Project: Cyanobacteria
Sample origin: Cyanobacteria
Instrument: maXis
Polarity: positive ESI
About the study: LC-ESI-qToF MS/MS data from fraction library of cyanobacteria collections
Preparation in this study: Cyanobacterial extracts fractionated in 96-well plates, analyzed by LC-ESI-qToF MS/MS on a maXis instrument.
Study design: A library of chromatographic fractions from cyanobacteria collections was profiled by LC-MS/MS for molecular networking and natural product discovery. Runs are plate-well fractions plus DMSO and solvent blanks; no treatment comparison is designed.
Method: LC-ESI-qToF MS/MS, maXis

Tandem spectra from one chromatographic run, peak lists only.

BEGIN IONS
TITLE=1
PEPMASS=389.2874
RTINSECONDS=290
165.0901 54
195.1398 76
197.0988 73
205.1276 71
207.1429 373
208.1436 122
260.1943 71
263.1512 60
291.2581 105
301.2053 63
309.2706 999
310.2746 233
311.2412 63
311.2805 79
END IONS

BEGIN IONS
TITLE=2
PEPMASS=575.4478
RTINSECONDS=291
93.0974 31
135.0678 36
207.1448 83
211.1126 35
251.2587 25
275.2621 26
279.1834 24
289.1743 43
291.2566 999
292.2605 160
292.7808 27
293.2689 46
309.2027 28
309.2669 153
END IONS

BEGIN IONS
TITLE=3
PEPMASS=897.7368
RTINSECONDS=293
211.1092 700
229.1251 855
247.1389 300
307.2267 724
308.2291 130
325.2403 999
326.2446 170
331.2589 157
343.2532 308
383.2584 356
479.3751 458
480.3759 158
611.5183 701
612.5245 339
END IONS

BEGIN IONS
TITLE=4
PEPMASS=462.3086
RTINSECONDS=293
133.1304 413
140.0827 413
203.0502 495
229.1250 431
235.0958 559
308.2336 440
314.3192 495
318.1524 999
325.2363 660
333.8886 431
335.2903 431
400.2734 522
429.3583 458
459.3368 422
END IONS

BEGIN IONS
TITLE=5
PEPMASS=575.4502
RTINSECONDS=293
135.1465 67
165.1592 70
207.1399 130
223.1094 61
275.2561 79
291.2568 999
291.2977 62
292.2634 140
293.2762 85
309.2702 139
310.3198 66
317.2477 66
326.2516 63
331.2498 135
END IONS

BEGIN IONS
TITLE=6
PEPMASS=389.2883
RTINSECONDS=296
205.0926 73
207.0984 212
232.1263 54
260.1325 86
275.2031 55
278.7089 56
291.1937 110
292.1922 89
301.1422 85
309.2028 999
310.2043 228
311.2104 71
315.1935 67
331.1954 60
END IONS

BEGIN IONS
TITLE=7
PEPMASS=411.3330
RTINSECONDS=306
156.0370 572
169.0450 432
195.0957 316
211.0626 999
229.0744 793
268.1631 828
269.1705 542
307.1610 612
313.1739 361
323.1822 371
325.1658 457
331.1884 316
333.1981 602
343.1747 396
END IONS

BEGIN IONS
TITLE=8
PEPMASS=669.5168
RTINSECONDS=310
171.0334 845
271.2379 865
313.1779 941
318.1031 961
318.2379 845
336.2443 980
336.2735 903
354.1728 999
355.1847 941
361.1810 826
417.9385 923
423.1789 865
545.0955 999
603.8870 865
END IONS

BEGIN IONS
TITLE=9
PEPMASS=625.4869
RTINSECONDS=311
139.1108 261
156.1738 255
205.0805 255
245.1268 255
309.1623 244
313.1745 380
318.1707 277
371.0896 271
381.2798 250
398.6814 288
410.9095 244
534.6453 277
604.3030 250
623.3054 999
END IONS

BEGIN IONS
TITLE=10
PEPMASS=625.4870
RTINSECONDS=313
131.0733 473
140.0511 412
280.2629 377
336.2471 648
339.2506 394
343.1952 534
375.2644 464
386.7471 482
463.0744 377
466.0752 456
504.1238 447
552.9340 394
622.2715 403
623.3033 999
END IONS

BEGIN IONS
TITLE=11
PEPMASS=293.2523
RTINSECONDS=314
99.9799 144
137.0956 218
149.9082 147
163.1491 160
196.1509 152
229.9245 155
230.1992 192
257.1888 203
259.2092 173
275.1991 365
276.2065 170
277.0870 168
279.2263 224
291.1896 999
END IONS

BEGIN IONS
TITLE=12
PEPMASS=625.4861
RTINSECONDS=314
196.1008 631
206.1192 579
215.0805 723
297.1041 605
303.1638 697
315.1921 592
317.1774 565
337.2486 618
354.2417 999
362.8661 644
462.8715 657
504.1911 605
563.0273 618
593.2773 579
END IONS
